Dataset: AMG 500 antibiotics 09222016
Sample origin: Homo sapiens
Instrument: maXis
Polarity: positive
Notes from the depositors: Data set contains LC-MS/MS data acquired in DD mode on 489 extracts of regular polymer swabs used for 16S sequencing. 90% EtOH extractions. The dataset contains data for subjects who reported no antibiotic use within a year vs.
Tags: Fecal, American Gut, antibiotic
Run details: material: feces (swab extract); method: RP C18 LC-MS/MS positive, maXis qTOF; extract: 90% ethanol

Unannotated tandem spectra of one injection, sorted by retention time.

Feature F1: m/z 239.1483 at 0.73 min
MAJOR, above 10% of base peak: [89.0574 / 239.1502 / 133.0827 / 151.0939 / 182.0351 / 221.1254 / 114.0898 / 219.0542 / 177.0996 / 175.0999 / 178.0849]
MINOR, below 10%: [95.0864 / 107.0700 / 90.0653]

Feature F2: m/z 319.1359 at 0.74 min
MAJOR, above 10% of base peak: [319.1381]
MINOR, below 10%: [255.0149 / 271.0189 / 157.0157 / 85.0815 / 224.1229 / 265.0675 / 276.9802 / 308.0022 / 317.0938 / 89.0564 / 258.1373 / 155.0973 / 197.1304]

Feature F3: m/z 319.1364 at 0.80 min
MAJOR, above 10% of base peak: [319.1337]
MINOR, below 10%: [135.0794 / 215.0604 / 272.8372 / 151.0773 / 154.0150 / 261.1226 / 103.0569 / 262.1245 / 317.1411 / 284.8981 / 299.1179 / 263.1362 / 137.1343]

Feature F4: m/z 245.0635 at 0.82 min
MAJOR, above 10% of base peak: [245.0631 / 226.1842 / 185.0258 / 192.9943 / 144.9989]
MINOR, below 10%: [243.1277 / 125.0944 / 188.0617 / 187.1941 / 139.0042 / 227.1612 / 124.0366 / 115.0627 / 97.0855]

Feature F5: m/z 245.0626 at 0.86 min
MAJOR, above 10% of base peak: [245.0623 / 226.1840 / 219.1512]
MINOR, below 10%: [200.0808 / 210.7764 / 111.1229 / 204.9726 / 194.9452 / 115.9424 / 227.1927 / 136.9832 / 238.0330 / 228.0470 / 135.1121]

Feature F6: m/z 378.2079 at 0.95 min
MAJOR, above 10% of base peak: [355.1936 / 335.1687 / 337.1841 / 353.1831 / 356.1911 / 225.1171]
MINOR, below 10%: [175.0954 / 215.0500 / 161.9426 / 241.0553 / 313.2075 / 350.0478 / 189.0375 / 376.2556]

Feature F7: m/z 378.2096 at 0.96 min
MAJOR, above 10% of base peak: [355.1915 / 335.1656 / 356.1918 / 337.1822 / 113.9765 / 133.9755]
MINOR, below 10%: [331.1338 / 336.1651 / 333.1487 / 351.1572 / 231.0321 / 269.0760 / 177.1014 / 185.0049]

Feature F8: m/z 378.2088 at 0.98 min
MAJOR, above 10% of base peak: [355.1962 / 335.1666 / 356.1873 / 337.1863 / 338.1893]
MINOR, below 10%: [269.3032 / 221.0663 / 241.0170 / 94.0784 / 138.9837 / 351.1634 / 181.0236 / 197.9974 / 171.1318]

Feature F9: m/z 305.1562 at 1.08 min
MAJOR, above 10% of base peak: [305.1570 / 303.1410]
MINOR, below 10%: [259.1152 / 199.1748 / 103.0392 / 247.1738 / 239.0254 / 137.0949 / 191.1326 / 149.1343 / 275.1459 / 263.9058 / 303.2243 / 151.1458]

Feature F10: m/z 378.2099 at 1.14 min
MAJOR, above 10% of base peak: [355.1930 / 335.1682 / 179.0528 / 354.1974 / 353.1812 / 165.9727 / 195.0824 / 333.1516 / 357.2052 / 356.1985 / 376.1833 / 338.7083 / 281.0932 / 116.9608]

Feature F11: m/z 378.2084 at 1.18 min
MAJOR, above 10% of base peak: [355.1906 / 335.1727 / 152.9914 / 354.1928 / 168.0248 / 331.1224 / 355.1510 / 125.0977 / 319.1528 / 333.1573 / 113.9745 / 337.1886 / 339.2251 / 336.1128]

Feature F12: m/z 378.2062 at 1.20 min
MAJOR, above 10% of base peak: [355.1931 / 335.1609 / 353.1846 / 227.1961 / 337.1848 / 213.0192 / 209.0073 / 336.1799 / 187.0387 / 322.0982 / 328.1121 / 132.9637 / 233.0752 / 314.8135]

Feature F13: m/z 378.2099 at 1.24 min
MAJOR, above 10% of base peak: [355.1902 / 335.1691 / 336.1715 / 353.1781 / 188.0072 / 274.1349 / 354.1878 / 231.0455 / 333.1556 / 198.0372]
MINOR, below 10%: [200.0312 / 223.0419 / 178.9646 / 179.0109]

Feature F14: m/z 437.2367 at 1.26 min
MAJOR, above 10% of base peak: [437.2390 / 208.9840 / 247.1656 / 347.1926 / 325.2630]
MINOR, below 10%: [173.1422 / 95.0891 / 300.0753 / 355.2172 / 359.2572 / 428.7872 / 129.0558 / 265.0837 / 151.0258]

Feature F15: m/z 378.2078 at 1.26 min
MAJOR, above 10% of base peak: [355.1945 / 335.1705 / 134.9924 / 187.0010 / 339.2336 / 97.9665 / 196.9242 / 209.0650 / 238.0670 / 316.1217 / 330.1702 / 356.1871 / 158.0035 / 289.0038]

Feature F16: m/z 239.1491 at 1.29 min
MAJOR, above 10% of base peak: [89.0603 / 239.1522 / 95.0861 / 133.0853 / 81.0634 / 231.9251 / 137.0250 / 216.0562 / 195.9132 / 125.1270 / 234.0678 / 102.9466 / 177.0881 / 223.9929]

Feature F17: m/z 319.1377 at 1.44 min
MAJOR, above 10% of base peak: [319.1342 / 154.9413 / 123.1154 / 259.0670 / 265.2629 / 302.0917 / 317.1557 / 317.2507 / 262.1366 / 299.2314 / 257.2372 / 216.8400 / 244.0998 / 115.9774]

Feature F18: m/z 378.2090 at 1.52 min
MAJOR, above 10% of base peak: [355.1934 / 337.1879 / 333.1605 / 335.1687 / 191.0528 / 331.2060 / 157.9694 / 214.0567 / 240.0871 / 195.0655 / 199.0650 / 168.0324 / 139.9914 / 179.9920]

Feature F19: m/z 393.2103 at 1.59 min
MAJOR, above 10% of base peak: [393.2071 / 365.1980]
MINOR, below 10%: [385.8838 / 329.1747 / 229.0471 / 310.8445 / 355.2147 / 150.0260 / 259.0518 / 347.2017 / 138.9789 / 205.0833 / 349.1858 / 160.9880]

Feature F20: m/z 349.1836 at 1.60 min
MAJOR, above 10% of base peak: [349.1844 / 209.1925 / 227.2033]
MINOR, below 10%: [169.0638 / 347.0572 / 309.3181 / 347.1630 / 319.2128 / 323.1230 / 96.0105 / 151.1090 / 271.1932 / 238.8820 / 282.1380]

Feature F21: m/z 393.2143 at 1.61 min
MAJOR, above 10% of base peak: [393.2086 / 149.0256 / 168.0381]
MINOR, below 10%: [241.0137 / 135.1188 / 301.0648 / 259.0442 / 360.2600 / 361.1295 / 161.0928 / 197.1054 / 277.0929 / 309.0242 / 293.1371]

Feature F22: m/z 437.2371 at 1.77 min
MAJOR, above 10% of base peak: [437.2384 / 310.1633]
MINOR, below 10%: [243.0490 / 147.1216 / 185.2265 / 336.0557 / 151.9907 / 390.2086 / 331.1047 / 159.9740 / 326.1505 / 334.1017 / 411.8441 / 383.7677]

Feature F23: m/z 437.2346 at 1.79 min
MAJOR, above 10% of base peak: [437.2390 / 256.1832]
MINOR, below 10%: [81.0708 / 311.2908 / 123.0820 / 188.0124 / 242.0990 / 347.1856 / 339.2175 / 353.8276 / 259.0542 / 139.0248 / 345.1003 / 233.0245]

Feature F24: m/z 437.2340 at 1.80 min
MAJOR, above 10% of base peak: [437.2344]
MINOR, below 10%: [297.1357 / 319.1471 / 319.2112 / 95.0807 / 327.1556 / 173.0064 / 253.2391 / 171.0938 / 390.7039 / 97.0649 / 347.9022 / 390.2054 / 284.1071]

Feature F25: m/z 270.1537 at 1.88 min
MAJOR, above 10% of base peak: [207.1229 / 253.1303 / 133.0847 / 235.1268 / 107.0718 / 119.0523 / 89.0578 / 147.0953 / 121.0808 / 253.0829 / 267.9369 / 103.0358 / 81.0317]
MINOR, below 10%: [201.0578]

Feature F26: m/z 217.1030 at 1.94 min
MAJOR, above 10% of base peak: [217.1004 / 151.9407 / 144.0799 / 173.1009 / 188.1637 / 192.9989]
MINOR, below 10%: [188.0990 / 152.9020 / 152.8853]

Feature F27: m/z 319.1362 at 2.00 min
MAJOR, above 10% of base peak: [319.1391 / 317.1890]
MINOR, below 10%: [301.1285 / 259.1082 / 290.1634 / 317.1258 / 161.0358 / 101.0577 / 227.1682 / 244.9056 / 295.0214 / 201.0496 / 84.9611 / 303.1366]

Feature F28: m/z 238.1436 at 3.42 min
MAJOR, above 10% of base peak: [238.1446 / 178.1232]
MINOR, below 10%: [148.0730 / 179.1296 / 119.0836 / 150.1243 / 220.0656 / 81.0710 / 115.9995]

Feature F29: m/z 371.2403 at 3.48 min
MAJOR, above 10% of base peak: [371.2437 / 369.2237 / 369.1920 / 129.0536 / 329.1977 / 177.1286]
MINOR, below 10%: [309.1689 / 237.1519 / 123.1190 / 79.0545 / 81.0718 / 135.0776 / 119.0863 / 166.0880]

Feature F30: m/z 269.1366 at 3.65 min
MAJOR, above 10% of base peak: [269.1350 / 128.9868 / 126.0948 / 93.0699]
MINOR, below 10%: [187.0025 / 95.0429 / 105.0515 / 110.9923 / 151.1135 / 208.2008 / 251.1785 / 190.1694 / 227.1468 / 154.9405]

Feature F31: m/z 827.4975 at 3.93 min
MAJOR, above 10% of base peak: [827.4971 / 171.1369]
MINOR, below 10%: [823.5451 / 172.1402 / 824.5443 / 89.0592 / 806.5117 / 825.5522 / 807.5316 / 824.4623 / 177.1134 / 199.1314 / 683.3844 / 283.1755]

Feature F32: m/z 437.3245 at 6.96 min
MAJOR, above 10% of base peak: [437.3239 / 98.9837]
MINOR, below 10%: [95.0841 / 116.9928 / 89.0590 / 377.3086 / 283.2704 / 79.0519 / 227.1941 / 109.0984 / 135.1185 / 409.4108]

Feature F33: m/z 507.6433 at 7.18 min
MAJOR, above 10% of base peak: [89.0970 / 133.1418 / 177.1872 / 283.2950 / 145.1842]
MINOR, below 10%: [101.1385 / 195.2084 / 87.0822 / 107.1159 / 117.1409 / 91.1134 / 239.2514 / 189.2290]

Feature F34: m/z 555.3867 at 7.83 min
MAJOR, above 10% of base peak: [555.3867]
MINOR, below 10%: [89.0589 / 553.4125 / 552.4816 / 312.2948 / 339.3205 / 145.1195 / 227.2013 / 311.2954]

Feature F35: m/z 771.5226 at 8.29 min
MAJOR, above 10% of base peak: [771.5234 / 545.3286]
MINOR, below 10%: [227.2004 / 546.3326 / 311.2944 / 228.2036 / 353.3425 / 768.5729 / 363.1661 / 517.2961 / 131.1081 / 767.5765 / 518.2968 / 487.3222]

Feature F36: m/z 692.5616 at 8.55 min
MAJOR, above 10% of base peak: [227.2002 / 228.2037 / 692.5662]
MINOR, below 10%: [283.2642 / 171.1374 / 199.1683 / 255.2315]

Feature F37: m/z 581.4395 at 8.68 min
MAJOR, above 10% of base peak: [581.4401]
MINOR, below 10%: [255.2334 / 149.1284 / 579.5171 / 227.2082 / 229.2040 / 93.0700 / 89.0601 / 367.3515 / 199.1706 / 279.2343]

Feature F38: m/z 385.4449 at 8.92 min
MAJOR, above 10% of base peak: [385.4447 / 109.0913 / 97.0887]
MINOR, below 10%: [367.4265 / 123.1102 / 121.1296 / 95.1098 / 109.1295 / 149.1691 / 133.1347 / 107.1113 / 135.1517 / 79.0727 / 368.4325]

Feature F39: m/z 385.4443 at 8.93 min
MAJOR, above 10% of base peak: [385.4440 / 97.0892 / 109.0915]
MINOR, below 10%: [123.1112 / 367.4280 / 95.1086 / 81.0897 / 110.0947 / 79.0732 / 145.1364 / 121.1329 / 133.1365 / 119.1136 / 163.1518]

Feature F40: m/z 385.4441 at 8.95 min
MAJOR, above 10% of base peak: [385.4439 / 109.0920 / 97.0884]
MINOR, below 10%: [123.1099 / 95.1082 / 367.4271 / 79.0717 / 107.1141 / 110.0949 / 105.0967 / 149.1705 / 255.2772 / 147.1552 / 173.1777]

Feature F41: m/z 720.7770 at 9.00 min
MAJOR, above 10% of base peak: [255.2959 / 227.2575 / 720.7795 / 171.1802 / 311.3731 / 256.2975 / 228.2605 / 199.2197]
MINOR, below 10%: [283.3343 / 312.3765]

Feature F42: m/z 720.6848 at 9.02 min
MAJOR, above 10% of base peak: [255.2632 / 227.2283 / 720.6882 / 199.1935 / 256.2666 / 228.2318 / 171.1599 / 311.3337]
MINOR, below 10%: [283.2978]

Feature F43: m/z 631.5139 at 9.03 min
MAJOR, above 10% of base peak: [255.2315 / 227.2004 / 256.2347 / 228.2031]

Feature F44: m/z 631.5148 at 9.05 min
MAJOR, above 10% of base peak: [255.2320 / 227.2006 / 256.2359 / 228.2031]

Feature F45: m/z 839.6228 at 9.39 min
MAJOR, above 10% of base peak: [839.6218 / 836.6830 / 227.2011]
MINOR, below 10%: [837.6827 / 283.2633 / 255.2334 / 228.2034 / 309.2825 / 835.6723 / 310.2808 / 836.6174 / 199.1726 / 90.0923]

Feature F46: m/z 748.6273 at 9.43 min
MAJOR, above 10% of base peak: [748.6304 / 227.1994 / 283.2615 / 255.2308]
MINOR, below 10%: [228.2032 / 284.2665 / 311.2950 / 256.2332 / 199.1701 / 746.6893]

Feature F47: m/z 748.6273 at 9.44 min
MAJOR, above 10% of base peak: [748.6285 / 227.1994 / 283.2629 / 255.2302]
MINOR, below 10%: [284.2646 / 228.2022 / 256.2325 / 746.6144 / 746.6933 / 745.5201 / 309.2794]

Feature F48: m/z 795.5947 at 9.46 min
MAJOR, above 10% of base peak: [795.5937 / 792.6539]
MINOR, below 10%: [227.2013 / 793.6531 / 255.2306 / 283.2673 / 793.5010 / 309.2776 / 228.2021 / 792.5306 / 791.6456 / 513.3366 / 792.5787 / 108.1395]

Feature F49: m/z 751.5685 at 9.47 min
MAJOR, above 10% of base peak: [751.5690 / 748.6306]
MINOR, below 10%: [749.6321 / 283.2621 / 227.2009 / 228.2023 / 309.2781 / 255.2320 / 469.3119 / 748.5118]

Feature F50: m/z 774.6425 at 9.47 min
MAJOR, above 10% of base peak: [770.5850 / 771.5872 / 774.6454 / 227.2024 / 309.2774 / 772.5818]

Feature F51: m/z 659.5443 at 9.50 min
MAJOR, above 10% of base peak: [227.2001 / 283.2629 / 255.2324 / 256.2348 / 228.2045]
MINOR, below 10%: [284.2681 / 227.1699 / 311.2948]

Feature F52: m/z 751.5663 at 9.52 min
MAJOR, above 10% of base peak: [751.5689 / 227.1991 / 748.6209]
MINOR, below 10%: [749.6342 / 748.5345 / 283.2632 / 747.5297 / 255.2274 / 748.4910 / 309.2817 / 749.5259 / 586.5994 / 256.2421 / 323.1984]

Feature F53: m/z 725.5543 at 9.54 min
MAJOR, above 10% of base peak: [725.5518]
MINOR, below 10%: [311.2928 / 722.5902 / 312.3015 / 723.5829 / 309.2829 / 149.0952 / 227.1973 / 723.4329 / 723.8951 / 539.3986 / 429.3728 / 367.1139 / 428.3768]

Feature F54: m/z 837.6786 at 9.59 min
MAJOR, above 10% of base peak: [837.6799]
MINOR, below 10%: [312.2926 / 311.2931 / 835.6511 / 554.4211 / 283.2653 / 553.4066 / 364.7761 / 833.3104 / 255.2296 / 816.6889 / 835.2859 / 835.5728 / 237.2224]

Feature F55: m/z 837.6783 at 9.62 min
MAJOR, above 10% of base peak: [837.6802]
MINOR, below 10%: [312.2976 / 833.7434 / 311.2939 / 833.6681 / 835.5905 / 199.1560 / 357.1355 / 720.3269 / 435.3054 / 569.3994 / 91.9449 / 546.9219 / 277.1827]

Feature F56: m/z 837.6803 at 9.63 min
MAJOR, above 10% of base peak: [837.6796]
MINOR, below 10%: [312.2981 / 311.2968 / 833.7340 / 255.2313 / 834.7051 / 798.0223]

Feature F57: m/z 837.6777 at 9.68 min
MAJOR, above 10% of base peak: [837.6772]
MINOR, below 10%: [311.2979 / 653.5711 / 276.1255 / 766.8915 / 227.2029 / 696.4890 / 835.6875 / 271.2221 / 833.5601 / 835.7760 / 176.0797 / 339.2138 / 679.4696]

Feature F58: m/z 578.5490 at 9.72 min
MAJOR, above 10% of base peak: [578.5536 / 532.5455]
MINOR, below 10%: [284.2601 / 238.2529 / 379.4045 / 533.5455 / 424.4115 / 238.2116 / 575.3728 / 336.3224 / 290.7928 / 378.4019 / 239.2521 / 457.4626]

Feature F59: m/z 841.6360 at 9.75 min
MAJOR, above 10% of base peak: [841.6378]
MINOR, below 10%: [838.6819 / 837.6780 / 839.6805 / 255.2300 / 229.2096 / 285.2690 / 284.2621 / 283.2609 / 838.5806 / 175.1371 / 585.4006 / 586.2433 / 614.4309]

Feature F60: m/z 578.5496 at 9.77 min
MAJOR, above 10% of base peak: [578.5515 / 532.5478 / 238.2504 / 378.4083]
MINOR, below 10%: [424.4088 / 533.5309 / 425.4157 / 284.2610 / 575.3705 / 464.4839 / 576.5739 / 194.1926 / 99.0648 / 170.1965]
